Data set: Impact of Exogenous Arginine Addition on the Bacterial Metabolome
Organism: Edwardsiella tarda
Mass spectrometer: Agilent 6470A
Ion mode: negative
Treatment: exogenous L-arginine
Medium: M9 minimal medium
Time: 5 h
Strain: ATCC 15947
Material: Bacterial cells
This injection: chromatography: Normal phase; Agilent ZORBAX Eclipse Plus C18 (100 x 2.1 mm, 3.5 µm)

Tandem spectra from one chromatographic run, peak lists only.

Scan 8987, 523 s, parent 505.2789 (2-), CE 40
**very strong, over 60%** 267.233; 253.217; 218.217
**strong, 25 to 60%** 505.282; 218.621; 218.601; 218.250; 218.184; 152.995; 78.958
**medium, 5 to 25%** 503.334; 218.640; 218.579; 218.277

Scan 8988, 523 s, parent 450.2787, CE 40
**very strong, over 60%** 253.217
**medium, 5 to 25%** 196.037; 78.958
**weak, up to 5%** 254.221; 140.011

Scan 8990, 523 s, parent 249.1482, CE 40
**very strong, over 60%** 249.150; 112.984
**strong, 25 to 60%** 205.159
**medium, 5 to 25%** 217.751; 79.956
**weak, up to 5%** 228.989; 217.778; 180.972

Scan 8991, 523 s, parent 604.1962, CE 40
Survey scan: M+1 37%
**very strong, over 60%** 130.943; 115.919
**strong, 25 to 60%** 100.932
**medium, 5 to 25%** 279.968; 253.217; 152.995; 78.958
**weak, up to 5%** 443.383; 366.181; 162.193; 127.940; 92.129

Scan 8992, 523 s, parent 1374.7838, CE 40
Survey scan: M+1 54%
**very strong, over 60%** 253.217
**strong, 25 to 60%** 923.517; 450.262
**medium, 5 to 25%** 196.038
**weak, up to 5%** 924.529; 450.331; 254.220; 253.187; 152.994; 140.010

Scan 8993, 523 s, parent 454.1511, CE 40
**very strong, over 60%** 227.201
**medium, 5 to 25%** 256.226; 255.224; 254.220; 152.995; 78.958
**weak, up to 5%** 257.229; 253.217; 227.032; 112.984; 80.962

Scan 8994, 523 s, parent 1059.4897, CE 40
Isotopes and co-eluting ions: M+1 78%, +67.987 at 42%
**very strong, over 60%** 253.217
**strong, 25 to 60%** 450.262
**medium, 5 to 25%** 923.521; 518.250; 196.038; 140.011; 78.958
**weak, up to 5%** 669.291; 451.267; 254.221; 253.186; 214.048

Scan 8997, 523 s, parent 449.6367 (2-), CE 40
**very strong, over 60%** 253.217
**medium, 5 to 25%** 196.037; 78.958
**weak, up to 5%** 218.225; 140.011

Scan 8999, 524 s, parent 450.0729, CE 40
**very strong, over 60%** 253.217
**medium, 5 to 25%** 196.037; 78.958
**weak, up to 5%** 254.221; 214.048; 140.011

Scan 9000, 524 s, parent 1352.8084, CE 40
**very strong, over 60%** 450.262; 253.217
**medium, 5 to 25%** 196.037; 140.011
**weak, up to 5%** 1035.359; 381.812; 254.219; 165.144

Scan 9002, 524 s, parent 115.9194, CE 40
**very strong, over 60%** 115.920
**strong, 25 to 60%** 99.925
**weak, up to 5%** 100.924

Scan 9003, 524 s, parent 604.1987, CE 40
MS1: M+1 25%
**very strong, over 60%** 130.943; 115.919
**medium, 5 to 25%** 550.596; 528.444; 152.995; 100.932; 78.958
**weak, up to 5%** 306.172; 72.010; 54.902

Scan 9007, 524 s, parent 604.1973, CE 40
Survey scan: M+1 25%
**very strong, over 60%** 130.943; 115.919
**strong, 25 to 60%** 100.932
**medium, 5 to 25%** 279.968; 152.995; 78.958
**weak, up to 5%** 577.635; 204.168; 115.946; 64.090; 63.041

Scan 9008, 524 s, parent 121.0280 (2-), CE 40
**very strong, over 60%** 121.028
**medium, 5 to 25%** 218.616; 218.595
**weak, up to 5%** 223.523; 218.637; 218.574; 218.424; 133.827; 103.640; 93.033; 76.756; 51.780

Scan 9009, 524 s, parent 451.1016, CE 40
**very strong, over 60%** 253.218
**strong, 25 to 60%** 254.221
**medium, 5 to 25%** 196.037; 78.958
**weak, up to 5%** 214.048; 140.011

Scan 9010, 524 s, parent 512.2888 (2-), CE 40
**very strong, over 60%** 267.233
**strong, 25 to 60%** 512.289; 303.450; 152.995
**medium, 5 to 25%** 757.343; 696.703; 582.104; 300.521; 268.235; 253.217; 78.958

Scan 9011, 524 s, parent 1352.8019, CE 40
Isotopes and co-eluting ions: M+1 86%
**very strong, over 60%** 450.262; 253.217
**medium, 5 to 25%** 696.738; 530.282; 406.775; 255.884; 196.038; 152.124; 110.048

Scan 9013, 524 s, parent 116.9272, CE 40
**very strong, over 60%** 116.928
**medium, 5 to 25%** 99.925
**weak, up to 5%** 100.925

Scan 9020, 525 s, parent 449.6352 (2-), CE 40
**very strong, over 60%** 253.217
**medium, 5 to 25%** 196.037; 78.958
**weak, up to 5%** 140.011

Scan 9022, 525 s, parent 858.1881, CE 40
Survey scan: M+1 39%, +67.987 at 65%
**very strong, over 60%** 253.217
**strong, 25 to 60%** 518.250; 248.960; 112.984
**medium, 5 to 25%** 710.147; 450.261; 271.291; 180.971; 88.946; 78.958

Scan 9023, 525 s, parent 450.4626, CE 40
**very strong, over 60%** 253.217
**medium, 5 to 25%** 196.037; 78.958
**weak, up to 5%** 254.220; 214.048; 140.011

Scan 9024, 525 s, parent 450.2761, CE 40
**very strong, over 60%** 253.217
**medium, 5 to 25%** 196.037; 78.958
**weak, up to 5%** 254.220; 140.011

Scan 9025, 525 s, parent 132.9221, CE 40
**very strong, over 60%** 115.920
**medium, 5 to 25%** 132.922; 117.917; 116.920; 100.932

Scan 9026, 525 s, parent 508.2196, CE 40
**very strong, over 60%** 152.995; 78.958
**strong, 25 to 60%** 407.220; 253.217
**medium, 5 to 25%** 508.213; 450.262; 220.147
**weak, up to 5%** 196.037; 171.004; 140.011; 96.968

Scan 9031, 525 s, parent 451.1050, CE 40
**very strong, over 60%** 254.221; 253.217
**medium, 5 to 25%** 196.037; 140.011; 78.958
**weak, up to 5%** 214.049; 152.994

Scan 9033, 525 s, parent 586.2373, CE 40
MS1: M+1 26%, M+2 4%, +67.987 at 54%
**very strong, over 60%** 253.217
**strong, 25 to 60%** 450.263
**medium, 5 to 25%** 518.246; 217.889; 196.037; 140.010; 78.958
**weak, up to 5%** 450.190; 254.220; 217.916; 152.995; 112.984; 50.029

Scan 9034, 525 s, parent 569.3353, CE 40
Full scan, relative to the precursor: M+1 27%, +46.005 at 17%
**very strong, over 60%** 253.217
**strong, 25 to 60%** 569.340
**medium, 5 to 25%** 254.221; 152.995; 78.958
**weak, up to 5%** 541.307; 315.113; 287.082; 278.175; 253.194; 253.187; 192.015

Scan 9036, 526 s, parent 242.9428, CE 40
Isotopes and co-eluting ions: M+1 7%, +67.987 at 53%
**very strong, over 60%** 174.955; 146.960
**medium, 5 to 25%** 118.965
**weak, up to 5%** 202.992; 160.976

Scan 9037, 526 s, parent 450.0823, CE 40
**very strong, over 60%** 253.217
**medium, 5 to 25%** 196.037; 140.011; 78.958

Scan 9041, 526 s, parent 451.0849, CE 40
**very strong, over 60%** 254.221; 253.217
**strong, 25 to 60%** 78.958
**medium, 5 to 25%** 196.037; 140.011
**weak, up to 5%** 214.048; 197.041; 152.995

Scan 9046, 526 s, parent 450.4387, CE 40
**very strong, over 60%** 253.217
**medium, 5 to 25%** 254.220; 196.037; 78.958
**weak, up to 5%** 214.048; 140.011

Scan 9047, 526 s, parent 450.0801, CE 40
**very strong, over 60%** 253.217
**medium, 5 to 25%** 196.037; 78.958
**weak, up to 5%** 254.220; 214.048; 140.011

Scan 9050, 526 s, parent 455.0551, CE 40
**very strong, over 60%** 227.201
**strong, 25 to 60%** 152.995
**medium, 5 to 25%** 78.958
**weak, up to 5%** 227.032

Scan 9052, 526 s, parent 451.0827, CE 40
**very strong, over 60%** 253.217
**strong, 25 to 60%** 254.220
**medium, 5 to 25%** 196.037; 140.011; 78.958
**weak, up to 5%** 214.048; 152.995

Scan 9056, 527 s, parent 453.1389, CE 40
**very strong, over 60%** 112.984
**strong, 25 to 60%** 248.960
**medium, 5 to 25%** 256.227; 255.222; 254.220; 253.217; 180.972
**weak, up to 5%** 316.949; 228.206; 225.186; 152.995; 78.958

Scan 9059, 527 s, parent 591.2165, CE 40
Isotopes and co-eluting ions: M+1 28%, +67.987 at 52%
**very strong, over 60%** 455.241; 227.201; 217.848
**strong, 25 to 60%** 152.995
**medium, 5 to 25%** 223.980; 179.803; 117.928; 78.958

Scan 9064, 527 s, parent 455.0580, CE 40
**very strong, over 60%** 227.201
**strong, 25 to 60%** 152.995
**medium, 5 to 25%** 78.958
**weak, up to 5%** 227.032

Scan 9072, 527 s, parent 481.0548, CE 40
**very strong, over 60%** 253.217
**medium, 5 to 25%** 152.995
**weak, up to 5%** 227.031; 78.958

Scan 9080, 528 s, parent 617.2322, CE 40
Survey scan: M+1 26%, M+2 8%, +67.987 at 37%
**very strong, over 60%** 481.257; 253.217
**medium, 5 to 25%** 549.236; 254.220; 152.995; 78.958
**weak, up to 5%** 360.126; 72.079; 62.997

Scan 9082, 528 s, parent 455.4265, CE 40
**very strong, over 60%** 227.201
**strong, 25 to 60%** 152.995
**medium, 5 to 25%** 78.958
**weak, up to 5%** 228.205; 227.032

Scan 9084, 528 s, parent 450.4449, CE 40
**very strong, over 60%** 253.217
**medium, 5 to 25%** 196.037; 78.958
**weak, up to 5%** 254.221; 218.057; 214.048; 140.010

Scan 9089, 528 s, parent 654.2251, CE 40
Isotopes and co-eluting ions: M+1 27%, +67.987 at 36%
**very strong, over 60%** 253.216
**strong, 25 to 60%** 450.263
**medium, 5 to 25%** 518.249; 404.351; 326.685; 276.817; 196.037; 112.984; 78.958; 75.982

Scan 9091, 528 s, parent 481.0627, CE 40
**very strong, over 60%** 253.217
**medium, 5 to 25%** 152.995; 78.958
**weak, up to 5%** 227.032

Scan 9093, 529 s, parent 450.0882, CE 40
**very strong, over 60%** 253.217
**medium, 5 to 25%** 196.037; 78.958
**weak, up to 5%** 254.220; 214.048; 152.995; 140.010

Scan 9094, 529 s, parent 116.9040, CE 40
**very strong, over 60%** 99.925
**medium, 5 to 25%** 116.901; 100.925

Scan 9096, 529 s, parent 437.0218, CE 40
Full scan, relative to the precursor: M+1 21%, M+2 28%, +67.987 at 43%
**very strong, over 60%** 416.980; 269.212; 241.217
**strong, 25 to 60%** 268.235; 183.019; 124.847; 62.921

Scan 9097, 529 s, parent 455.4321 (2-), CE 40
**very strong, over 60%** 227.201
**medium, 5 to 25%** 152.995; 78.958
**weak, up to 5%** 228.205; 227.032

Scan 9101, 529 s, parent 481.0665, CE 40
**very strong, over 60%** 253.217
**medium, 5 to 25%** 152.995; 78.958
**weak, up to 5%** 254.220; 227.032; 218.059

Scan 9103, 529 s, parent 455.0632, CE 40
**very strong, over 60%** 227.201
**strong, 25 to 60%** 152.995
**medium, 5 to 25%** 78.958
**weak, up to 5%** 228.207; 227.032

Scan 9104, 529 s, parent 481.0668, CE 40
**very strong, over 60%** 254.221; 253.217
**medium, 5 to 25%** 152.995; 78.958
**weak, up to 5%** 227.032; 171.005

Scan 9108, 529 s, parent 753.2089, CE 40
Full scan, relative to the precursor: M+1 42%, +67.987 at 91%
**very strong, over 60%** 253.217
**strong, 25 to 60%** 481.255
**medium, 5 to 25%** 549.244; 481.672; 322.036; 310.954; 224.860; 152.995; 78.958

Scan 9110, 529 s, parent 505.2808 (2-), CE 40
**very strong, over 60%** 505.281; 267.234; 253.217; 152.995
**medium, 5 to 25%** 743.334; 303.442; 214.686; 199.164; 173.869; 142.847; 101.619; 78.958; 77.585; 72.335

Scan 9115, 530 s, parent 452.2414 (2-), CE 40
**very strong, over 60%** 255.223; 112.984
**strong, 25 to 60%** 254.221; 253.217; 248.960; 227.201; 218.575
**medium, 5 to 25%** 316.949; 218.555; 196.038; 180.972; 152.995; 140.011; 78.958

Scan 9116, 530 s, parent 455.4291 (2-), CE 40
**very strong, over 60%** 227.202
**medium, 5 to 25%** 152.995; 78.958
**weak, up to 5%** 228.204; 227.032; 217.950

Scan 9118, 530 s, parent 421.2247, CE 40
**very strong, over 60%** 80.964
**strong, 25 to 60%** 421.228; 253.217; 218.770; 152.995
**medium, 5 to 25%** 353.200; 225.186; 148.956; 96.959; 78.958
**weak, up to 5%** 398.257; 391.178; 348.786

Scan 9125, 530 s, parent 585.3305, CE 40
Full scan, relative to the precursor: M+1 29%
**very strong, over 60%** 253.217
**strong, 25 to 60%** 585.330; 217.822; 78.958
**medium, 5 to 25%** 531.055; 496.665; 450.264; 217.795; 152.995; 131.877; 113.109

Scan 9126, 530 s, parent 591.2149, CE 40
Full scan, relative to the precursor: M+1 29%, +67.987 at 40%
**very strong, over 60%** 455.243; 227.202
**strong, 25 to 60%** 152.995; 112.984
**medium, 5 to 25%** 386.291; 113.075; 78.958

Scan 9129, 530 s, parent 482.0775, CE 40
**very strong, over 60%** 253.217
**strong, 25 to 60%** 254.221
**medium, 5 to 25%** 152.995; 78.958
**weak, up to 5%** 245.043; 227.032

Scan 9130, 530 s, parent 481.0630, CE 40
**very strong, over 60%** 253.217
**medium, 5 to 25%** 152.995; 78.958
**weak, up to 5%** 227.033

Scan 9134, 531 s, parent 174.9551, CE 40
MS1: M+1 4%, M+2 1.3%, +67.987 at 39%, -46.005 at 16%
**very strong, over 60%** 146.960
**strong, 25 to 60%** 118.965
**medium, 5 to 25%** 174.955; 160.976
